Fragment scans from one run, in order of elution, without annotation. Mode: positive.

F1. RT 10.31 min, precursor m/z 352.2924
125.0004 ... 6
184.0747 ... 100
185.0771 ... 10
256.2639 ... 6
264.2688 ... 74
265.2720 ... 11
313.2963 ... 5
331.2972 ... 6
343.2911 ... 16
343.7911 ... 9
350.3147 ... 4

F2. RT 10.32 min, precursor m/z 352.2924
85.1044 ... 6
184.0434 ... 9
184.0734 ... 100
256.2679 ... 5
264.2702 ... 60
331.2990 ... 4
343.2832 ... 18
343.7878 ... 20

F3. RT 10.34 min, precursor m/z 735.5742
184.0742 ... 100
185.0770 ... 7
379.2839 ... 42
380.2858 ... 8
732.5554 ... 7
732.6128 ... 7
735.5732 ... 8

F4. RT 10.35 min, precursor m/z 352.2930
86.0984 ... 6
124.9988 ... 8
184.0740 ... 100
256.2644 ... 6
264.2700 ... 65
265.2743 ... 13
343.2843 ... 16
349.2239 ... 4

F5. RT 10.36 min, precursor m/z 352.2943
82.0661 ... 7
184.0741 ... 100
264.2708 ... 65
265.2740 ... 19
331.3103 ... 6
343.2901 ... 29
343.7915 ... 10

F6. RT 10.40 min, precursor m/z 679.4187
86.0925 ... 1
150.1156 ... 1
163.1160 ... 1
184.0733 ... 12
185.0731 ... 1
203.1794 ... 1
219.1763 ... 2
319.0414 ... 1
323.1933 ... 1
343.1169 ... 1
348.1950 ... 1
371.2698 ... 1
379.2517 ... 1
401.2351 ... 1
490.2449 ... 1
498.7053 ... 1
546.3221 ... 1
547.3256 ... 1
661.0538 ... 1
663.7981 ... 1
675.5203 ... 1
676.9119 ... 1
677.3541 ... 1
677.4119 ... 4
679.4191 ... 100

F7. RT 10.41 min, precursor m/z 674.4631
124.9988 ... 12
161.0824 ... 18
163.1128 ... 49
184.0737 ... 85
203.1614 ... 16
205.1255 ... 21
219.1744 ... 45
220.1770 ... 23
267.1255 ... 38
268.1239 ... 15
323.1859 ... 100
336.2643 ... 12
379.2476 ... 24
415.1774 ... 39
416.1843 ... 21
433.1883 ... 19
471.2387 ... 27
472.2265 ... 12
489.2489 ... 24
490.2569 ... 13
527.3061 ... 15
528.3052 ... 13
545.3102 ... 80
546.3018 ... 15
601.3746 ... 66
602.3695 ... 20
658.4249 ... 19
671.4238 ... 35

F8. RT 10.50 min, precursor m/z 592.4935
117.0777 ... 2
117.0954 ... 4
175.1331 ... 13
176.1157 ... 3
193.1263 ... 3
204.1563 ... 3
209.0842 ... 3
233.1702 ... 3
247.1290 ... 2
254.2839 ... 3
265.1483 ... 3
270.2821 ... 2
298.2556 ... 2
298.3107 ... 40
299.2499 ... 2
299.3123 ... 4
310.3134 ... 4
321.2009 ... 6
367.3005 ... 3
388.1393 ... 2
393.7168 ... 2
408.7528 ... 2
426.2783 ... 2
519.9218 ... 2
529.2410 ... 2
533.2504 ... 2
554.3190 ... 2
592.4929 ... 100

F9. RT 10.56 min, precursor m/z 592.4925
117.0913 ... 6
147.1190 ... 7
175.1331 ... 12
177.9857 ... 4
184.0773 ... 8
195.1454 ... 5
204.1533 ... 4
221.1190 ... 5
230.1326 ... 5
264.2740 ... 6
265.1371 ... 7
298.2793 ... 5
298.3112 ... 37
321.1623 ... 4
321.1985 ... 13
331.2766 ... 5
341.2233 ... 4
425.7937 ... 4
430.2280 ... 5
516.2388 ... 4
516.2946 ... 4
572.3329 ... 4
574.4820 ... 8
589.3273 ... 4
589.4985 ... 4
589.5370 ... 7
590.4136 ... 4
592.4938 ... 100

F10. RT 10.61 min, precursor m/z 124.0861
116.9679 ... 31
124.0868 ... 100

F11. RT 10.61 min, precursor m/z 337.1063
130.9863 ... 11
143.0000 ... 7
182.0695 ... 6
192.9157 ... 5
199.1535 ... 6
203.8824 ... 5
206.8897 ... 6
277.2032 ... 5
294.2403 ... 8
312.6590 ... 10
337.1051 ... 100

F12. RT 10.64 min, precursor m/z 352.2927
75.0264 ... 5
77.0054 ... 4
79.0566 ... 7
81.0685 ... 10
86.0988 ... 6
87.0984 ... 5
95.0094 ... 6
121.1054 ... 7
124.9988 ... 9
149.1287 ... 4
167.1103 ... 5
179.0930 ... 5
184.0732 ... 100
185.0803 ... 5
256.2627 ... 11
262.9835 ... 4
264.2702 ... 78
265.2765 ... 25
280.9238 ... 4
304.1685 ... 7
313.2979 ... 5
317.0982 ... 5
322.2486 ... 5
331.2976 ... 14
331.3153 ... 14
343.2847 ... 14
343.3963 ... 5
343.7981 ... 7

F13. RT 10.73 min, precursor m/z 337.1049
157.0213 ... 9
219.2061 ... 8
226.0440 ... 9
236.8806 ... 6
254.8860 ... 10
260.9306 ... 4
304.1166 ... 6
326.2460 ... 9
331.2137 ... 12
335.2296 ... 8
337.1063 ... 100

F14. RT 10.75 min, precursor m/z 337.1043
165.9668 ... 5
251.1732 ... 12
290.8531 ... 8
332.0143 ... 7
335.1262 ... 7
335.1840 ... 6
335.2215 ... 12
335.2872 ... 4
337.1065 ... 100

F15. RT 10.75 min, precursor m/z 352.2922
109.0647 ... 8
113.0642 ... 5
123.0410 ... 6
125.0000 ... 4
131.0900 ... 6
144.0567 ... 5
145.1094 ... 5
146.9867 ... 5
184.0745 ... 100
185.0786 ... 5
217.1974 ... 7
264.2412 ... 12
264.2696 ... 80
265.2684 ... 15
273.0063 ... 6
313.2442 ... 5
331.1957 ... 5
331.3062 ... 32
343.2881 ... 39
349.3111 ... 5

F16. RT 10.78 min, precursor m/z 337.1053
158.9991 ... 6
175.0369 ... 8
213.0358 ... 11
312.7450 ... 8
319.2995 ... 8
335.2113 ... 13
337.1075 ... 100

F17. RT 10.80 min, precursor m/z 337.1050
185.0033 ... 7
189.0022 ... 6
197.2209 ... 5
229.0412 ... 5
231.0502 ... 4
231.2100 ... 5
236.1605 ... 5
237.1047 ... 7
252.2433 ... 6
294.9030 ... 8
331.1834 ... 6
331.2222 ... 3
335.1829 ... 6
335.2137 ... 9
335.3365 ... 7
337.1059 ... 100

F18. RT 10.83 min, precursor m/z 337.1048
81.0687 ... 10
111.1208 ... 6
128.1134 ... 11
145.0176 ... 12
174.9914 ... 8
184.9796 ... 8
211.0238 ... 7
214.9913 ... 5
216.9229 ... 7
271.2481 ... 9
277.1678 ... 7
296.2964 ... 11
334.0844 ... 8
334.8713 ... 7
335.2527 ... 15
337.1056 ... 100

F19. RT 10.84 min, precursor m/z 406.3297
133.9760 ... 5
181.0133 ... 4
184.0751 ... 12
185.0126 ... 4
189.0138 ... 4
190.1659 ... 3
203.0187 ... 4
211.0895 ... 4
229.0660 ... 4
239.0475 ... 4
253.0163 ... 4
258.0139 ... 6
265.2698 ... 5
285.1584 ... 3
309.1772 ... 4
320.0382 ... 3
322.2021 ... 6
329.1525 ... 4
339.1048 ... 3
339.1778 ... 5
339.2231 ... 9
340.2239 ... 4
341.1844 ... 3
357.2243 ... 3
360.3233 ... 12
367.2118 ... 3
404.1633 ... 4
406.3292 ... 100

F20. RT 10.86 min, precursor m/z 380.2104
128.9884 ... 13
145.0095 ... 14
154.9950 ... 12
155.0222 ... 15
167.0024 ... 12
169.0146 ... 12
170.9960 ... 13
172.9927 ... 11
174.9921 ... 21
181.0559 ... 16
185.0090 ... 12
187.0033 ... 14
188.9893 ... 24
189.0100 ... 11
203.0178 ... 34
205.0142 ... 10
209.0781 ... 12
211.0019 ... 12
219.0349 ... 11
225.0334 ... 13
229.0298 ... 18
241.0855 ... 16
255.0931 ... 14
337.1725 ... 27
339.1783 ... 54
341.1771 ... 22
357.1940 ... 100
378.3255 ... 21

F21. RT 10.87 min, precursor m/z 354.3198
77.0064 ... 9
81.0681 ... 6
95.0167 ... 6
111.1143 ... 8
115.0907 ... 7
124.9986 ... 12
127.0928 ... 12
129.0733 ... 9
131.0907 ... 8
147.0836 ... 6
184.0732 ... 100
186.0774 ... 5
241.0080 ... 6
256.2649 ... 19
264.2692 ... 89
265.2722 ... 22
268.9663 ... 6
277.9336 ... 7
280.8624 ... 7
313.3059 ... 7
314.2879 ... 6
315.2889 ... 8
331.2980 ... 21
331.3311 ... 7
341.0061 ... 6
343.2889 ... 19
343.8040 ... 7
354.3187 ... 28

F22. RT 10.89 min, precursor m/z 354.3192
76.0062 ... 16
101.0421 ... 11
103.0612 ... 9
107.0523 ... 18
113.0819 ... 19
115.0606 ... 12
117.0713 ... 8
131.0944 ... 10
144.0950 ... 11
146.1075 ... 14
166.9441 ... 8
183.8526 ... 14
184.0526 ... 17
184.0748 ... 100
185.8926 ... 13
199.0614 ... 8
222.1901 ... 8
222.2307 ... 7
264.2729 ... 61
265.2730 ... 25
276.8965 ... 8
281.9952 ... 7
293.2798 ... 14
310.2481 ... 12
310.3044 ... 8
331.3008 ... 54
343.2839 ... 14

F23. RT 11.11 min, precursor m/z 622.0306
136.0623 ... 6
183.9672 ... 3
186.1257 ... 3
194.9243 ... 4
203.9725 ... 3
210.9253 ... 3
246.9240 ... 5
247.9447 ... 3
264.9283 ... 3
265.9493 ... 4
269.9347 ... 5
285.9652 ... 4
289.9434 ... 5
290.9315 ... 5
331.9536 ... 3
333.9496 ... 4
352.9395 ... 3
395.9597 ... 4
413.9647 ... 3
475.9403 ... 3
477.9938 ... 4
534.0469 ... 3
539.9985 ... 11
590.9259 ... 3
619.3596 ... 3
620.3665 ... 3
620.4182 ... 4
622.0315 ... 100

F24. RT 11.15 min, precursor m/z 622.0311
117.0939 ... 3
120.0259 ... 3
131.0367 ... 2
168.0039 ... 2
183.9547 ... 2
191.9604 ... 2
227.9304 ... 3
245.9375 ... 2
269.9353 ... 2
285.9525 ... 4
287.9487 ... 3
288.9299 ... 2
289.9481 ... 3
329.9567 ... 2
331.2412 ... 2
332.9349 ... 3
351.9612 ... 3
370.7421 ... 2
393.9713 ... 2
436.9691 ... 4
455.9869 ... 2
477.9974 ... 3
540.0132 ... 11
541.0225 ... 3
558.0212 ... 3
619.3714 ... 5
620.3905 ... 5
622.0287 ... 100

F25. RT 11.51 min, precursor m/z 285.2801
75.0381 ... 8
95.0857 ... 7
115.9641 ... 8
116.0745 ... 16
126.9649 ... 11
130.0883 ... 14
139.0034 ... 5
179.1045 ... 7
199.1631 ... 11
201.1844 ... 10
233.8980 ... 11
238.8734 ... 9
256.1519 ... 8
256.8873 ... 9
261.8666 ... 13
261.8914 ... 9
262.8902 ... 11
263.8879 ... 11
279.9053 ... 11
280.9055 ... 19
283.2830 ... 8
285.2829 ... 100

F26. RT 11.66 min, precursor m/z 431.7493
86.0978 ... 14
123.1146 ... 12
124.9970 ... 20
161.0203 ... 13
163.0192 ... 32
167.0346 ... 11
176.9854 ... 11
181.0221 ... 11
184.0742 ... 100
185.0804 ... 15
189.0049 ... 21
198.9990 ... 14
205.0177 ... 13
209.0175 ... 12
219.0126 ... 19
230.9841 ... 13
231.0704 ... 14
234.0677 ... 11
257.9737 ... 12
275.0527 ... 17
277.0698 ... 13
280.0998 ... 11
297.6942 ... 13
382.1750 ... 28
385.1658 ... 13
387.1738 ... 14
419.2498 ... 16
429.2859 ... 13

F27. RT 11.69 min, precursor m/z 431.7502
86.0961 ... 39
124.9986 ... 31
155.9955 ... 16
163.0095 ... 18
166.9978 ... 19
174.9882 ... 33
181.0247 ... 17
184.0727 ... 100
185.0122 ... 18
189.0029 ... 18
190.9943 ... 15
197.0154 ... 18
201.0112 ... 17
203.0127 ... 17
209.0147 ... 26
209.0476 ... 15
211.0092 ... 21
222.0502 ... 19
224.0309 ... 16
249.0471 ... 22
265.0727 ... 18
277.0770 ... 21
358.1951 ... 26
382.1759 ... 31
383.1503 ... 25
385.1590 ... 29
386.1681 ... 31
419.2564 ... 44

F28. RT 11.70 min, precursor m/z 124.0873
116.9696 ... 7
124.0878 ... 100

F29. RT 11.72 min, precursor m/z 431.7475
95.0841 ... 33
124.9949 ... 19
143.0027 ... 16
155.9909 ... 16
163.0172 ... 62
170.0128 ... 16
171.0068 ... 16
171.0348 ... 23
174.9886 ... 24
181.0052 ... 25
184.0762 ... 100
185.0736 ... 25
189.0043 ... 28
205.0659 ... 18
207.0286 ... 29
208.0361 ... 16
211.0236 ... 20
217.0201 ... 23
221.0486 ... 19
233.0679 ... 17
313.1281 ... 21
315.0980 ... 21
342.9604 ... 19
383.7077 ... 28
385.1670 ... 50
419.2445 ... 26
424.3070 ... 16
429.3679 ... 20

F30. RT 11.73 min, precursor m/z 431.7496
86.0942 ... 16
95.0845 ... 20
163.0177 ... 32
168.9952 ... 27
177.0147 ... 20
181.0249 ... 18
184.0751 ... 100
190.9978 ... 15
191.0236 ... 17
195.0177 ... 16
197.0099 ... 18
203.0217 ... 17
209.0100 ... 16
211.0116 ... 20
215.0215 ... 26
217.0171 ... 24
218.0516 ... 17
232.0341 ... 16
237.0417 ... 22
241.0495 ... 22
251.0090 ... 20
251.0579 ... 17
289.0787 ... 16
382.1758 ... 34
420.2657 ... 18
421.8445 ... 17
429.2706 ... 26
431.7549 ... 36

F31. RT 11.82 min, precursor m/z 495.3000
97.0963 ... 1
109.1034 ... 1
125.0035 ... 1
126.0202 ... 1
154.9796 ... 1
155.0122 ... 1
167.9939 ... 2
184.0751 ... 1
223.1435 ... 1
250.0792 ... 1
283.2488 ... 1
359.2860 ... 1
366.7556 ... 2
381.0037 ... 1
400.4938 ... 1
417.2369 ... 1
417.6736 ... 1
443.7383 ... 1
450.7788 ... 1
475.3328 ... 1
482.7102 ... 1
486.2757 ... 1
487.3567 ... 1
493.0300 ... 1
493.2292 ... 1
493.7835 ... 1
495.3001 ... 100

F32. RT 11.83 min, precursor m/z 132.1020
86.0981 ... 100
87.1028 ... 48
93.0351 ... 14
106.0196 ... 38
109.0224 ... 30
112.0180 ... 36
115.9631 ... 51
121.0199 ... 35

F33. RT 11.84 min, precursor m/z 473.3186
173.0420 ... 6
249.0693 ... 44
250.0706 ... 5
305.1321 ... 36
306.1347 ... 9
361.1934 ... 100
362.2041 ... 25
417.2592 ... 44
418.2697 ... 13
420.2542 ... 4
471.3343 ... 14
473.3201 ... 92

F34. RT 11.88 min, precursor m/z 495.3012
88.0752 ... 4
142.9825 ... 2
146.0967 ... 3
167.9807 ... 4
184.0770 ... 4
185.0836 ... 3
188.9483 ... 4
203.0148 ... 3
226.0489 ... 3
254.9100 ... 2
272.2530 ... 4
283.2533 ... 2
341.7674 ... 3
350.7256 ... 4
363.2018 ... 3
364.1523 ... 2
364.2069 ... 2
375.2450 ... 4
413.0664 ... 3
417.2297 ... 3
418.2705 ... 3
436.3152 ... 3
438.3957 ... 4
452.4978 ... 4
455.1551 ... 2
492.3736 ... 2
493.2425 ... 4
495.3001 ... 100

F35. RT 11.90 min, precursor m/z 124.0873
74.9383 ... 5
124.0860 ... 100

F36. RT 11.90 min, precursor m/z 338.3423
95.0869 ... 10
100.0716 ... 6
114.0985 ... 4
121.0972 ... 4
125.1309 ... 7
137.1296 ... 6
142.1234 ... 6
184.0726 ... 9
240.2318 ... 5
269.2296 ... 4
280.2832 ... 5
297.3392 ... 6
299.3095 ... 4
321.2549 ... 6
321.3136 ... 4
334.8158 ... 3
336.1204 ... 3
336.3157 ... 9
338.3424 ... 100

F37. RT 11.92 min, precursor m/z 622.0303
81.0279 ... 3
109.0978 ... 3
118.0877 ... 5
137.1363 ... 4
145.0711 ... 3
150.1138 ... 5
157.1203 ... 4
163.1507 ... 3
182.9593 ... 4
232.9219 ... 4
235.1526 ... 4
245.9343 ... 5
267.9432 ... 8
289.9469 ... 3
313.1999 ... 3
344.3176 ... 4
413.9804 ... 6
455.9843 ... 3
456.1646 ... 3
457.9868 ... 3
475.9997 ... 4
477.9911 ... 7
480.7279 ... 4
534.4349 ... 3
573.3690 ... 4
619.3671 ... 16
620.3242 ... 4
622.0289 ... 100

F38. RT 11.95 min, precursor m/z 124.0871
83.0574 ... 8
97.0786 ... 5
116.9699 ... 8
124.0887 ... 100

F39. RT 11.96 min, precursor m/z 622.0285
235.1465 ... 6
243.9505 ... 5
254.9277 ... 4
261.1036 ... 4
264.1847 ... 5
269.9401 ... 7
274.0763 ... 6
289.9480 ... 5
290.9275 ... 7
296.2712 ... 5
307.1061 ... 4
309.9481 ... 8
311.9435 ... 5
351.9541 ... 7
352.9368 ... 5
358.9467 ... 5
371.9723 ... 6
393.9815 ... 6
455.9793 ... 9
475.9978 ... 12
477.9917 ... 6
540.0087 ... 10
558.0277 ... 5
573.3691 ... 4
618.1842 ... 5
619.3685 ... 21
620.3684 ... 7
622.0294 ... 100

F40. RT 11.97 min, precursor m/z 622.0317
79.0614 ... 2
87.0420 ... 2
111.0460 ... 2
116.0741 ... 3
135.9982 ... 3
175.1338 ... 2
184.0732 ... 2
191.0927 ... 3
204.1821 ... 2
215.9074 ... 2
264.2747 ... 3
274.9308 ... 3
282.2930 ... 2
287.9414 ... 3
331.9509 ... 2
335.7040 ... 2
349.2480 ... 2
393.9744 ... 2
447.2455 ... 3
476.9984 ... 2
540.0168 ... 3
601.5466 ... 2
619.3137 ... 2
619.3752 ... 12
619.4949 ... 2
619.5431 ... 2
620.3665 ... 8
622.0302 ... 100

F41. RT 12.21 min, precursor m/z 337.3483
95.0851 ... 3
99.1144 ... 5
109.0994 ... 6
137.0927 ... 4
139.1107 ... 5
141.1666 ... 5
156.0119 ... 5
163.1095 ... 5
195.1238 ... 7
205.1294 ... 5
268.2816 ... 4
318.1976 ... 4
319.3365 ... 9
335.2346 ... 5
337.3448 ... 100

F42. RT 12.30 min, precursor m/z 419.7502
85.0996 ... 26
86.0952 ... 14
109.0995 ... 12
125.0001 ... 23
131.0008 ... 15
139.0060 ... 12
141.0242 ... 11
149.0238 ... 12
154.9999 ... 28
163.0143 ... 20
179.1836 ... 12
184.0733 ... 100
184.9973 ... 12
189.0014 ... 18
199.0327 ... 14
201.0084 ... 18
203.0236 ... 16
209.0592 ... 12
217.0387 ... 11
223.0229 ... 12
225.0542 ... 20
239.0608 ... 13
248.1053 ... 16
265.0490 ... 12
331.1802 ... 12
359.1590 ... 13
361.1814 ... 49
362.1718 ... 14

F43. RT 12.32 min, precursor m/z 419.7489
85.1028 ... 66
86.0948 ... 70
123.1131 ... 31
140.9922 ... 31
149.0203 ... 35
153.9923 ... 38
163.0177 ... 53
172.0001 ... 37
174.9845 ... 35
177.0124 ... 42
181.0161 ... 67
184.0758 ... 49
189.0028 ... 59
192.9821 ... 34
203.0145 ... 48
215.0160 ... 31
219.0653 ... 37
223.0264 ... 42
229.0392 ... 73
262.0997 ... 31
279.1011 ... 37
280.0520 ... 32
282.9483 ... 32
332.6671 ... 41
339.6798 ... 32
358.1716 ... 100
361.1603 ... 100
419.7540 ... 55

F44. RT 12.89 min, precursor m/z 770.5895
125.0016 ... 5
146.9856 ... 7
184.0746 ... 100
185.0777 ... 4
341.3057 ... 8
627.5363 ... 19
628.5383 ... 14
629.5500 ... 5
758.5720 ... 5
768.5744 ... 17

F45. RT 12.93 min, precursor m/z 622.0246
87.0457 ... 6
92.9764 ... 5
144.9721 ... 6
148.0813 ... 6
189.1356 ... 7
192.9994 ... 5
248.9227 ... 6
251.9188 ... 6
262.9376 ... 5
263.2537 ... 5
287.9466 ... 16
292.9221 ... 6
339.2928 ... 5
349.9629 ... 6
351.9651 ... 6
391.9814 ... 7
393.9660 ... 12
413.9760 ... 17
415.9695 ... 7
416.9738 ... 6
455.9895 ... 7
477.9902 ... 6
540.0021 ... 6
558.0254 ... 8
573.3621 ... 9
619.3644 ... 30
620.3708 ... 11
622.0306 ... 100

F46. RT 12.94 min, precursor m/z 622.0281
105.0698 ... 5
107.0829 ... 5
131.9548 ... 5
210.9223 ... 5
232.0150 ... 4
241.8944 ... 4
248.9765 ... 5
269.9948 ... 4
331.1859 ... 5
331.9468 ... 9
393.9817 ... 6
411.9570 ... 4
415.9724 ... 15
437.2672 ... 4
475.9917 ... 6
477.9906 ... 7
519.0644 ... 5
558.2048 ... 5
573.3546 ... 8
573.4805 ... 5
576.5046 ... 4
603.5390 ... 5
619.1238 ... 5
619.3657 ... 69
619.4341 ... 6
620.3779 ... 14
620.4194 ... 7
622.0269 ... 100

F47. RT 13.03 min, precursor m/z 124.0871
83.0582 ... 3
124.0875 ... 100

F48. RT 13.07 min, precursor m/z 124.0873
123.0312 ... 7
123.0550 ... 33
123.0957 ... 20
123.9758 ... 8
124.0881 ... 100

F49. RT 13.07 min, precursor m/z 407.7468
86.0951 ... 20
97.1001 ... 8
124.9984 ... 10
155.1821 ... 9
158.9960 ... 9
163.0138 ... 18
167.0364 ... 15
174.9959 ... 12
178.0111 ... 9
184.0753 ... 44
184.9884 ... 11
189.0062 ... 14
195.0712 ... 11
203.0309 ... 10
209.0092 ... 8
223.1094 ... 10
224.0311 ... 8
239.0663 ... 9
264.2718 ... 24
279.0981 ... 9
280.0650 ... 8
337.1698 ... 100
338.1711 ... 36
339.1377 ... 12
339.1662 ... 27
349.1953 ... 10
357.1894 ... 13
405.1856 ... 8

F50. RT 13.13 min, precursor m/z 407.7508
86.0980 ... 48
125.0029 ... 21
140.9829 ... 15
143.0022 ... 13
163.0143 ... 17
164.0206 ... 15
166.9956 ... 18
169.0152 ... 16
169.0334 ... 13
174.9925 ... 38
181.0053 ... 19
184.0739 ... 56
189.0170 ... 23
191.0097 ... 14
201.0156 ... 14
217.0398 ... 18
226.0545 ... 14
227.0385 ... 15
239.0608 ... 24
258.0099 ... 20
264.2720 ... 21
273.9853 ... 17
333.1227 ... 14
337.1674 ... 100
338.1670 ... 31
339.1643 ... 24
367.2021 ... 21
407.7552 ... 37

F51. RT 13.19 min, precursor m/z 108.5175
92.0492 ... 4
97.0063 ... 5
97.9996 ... 4
99.5124 ... 10
99.6363 ... 9
105.6493 ... 13
108.5180 ... 100

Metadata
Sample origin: Mus musculus
Mass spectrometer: maXis
Sample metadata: material: fetal liver; treatment: poly I:C, no Streptococcus
Title: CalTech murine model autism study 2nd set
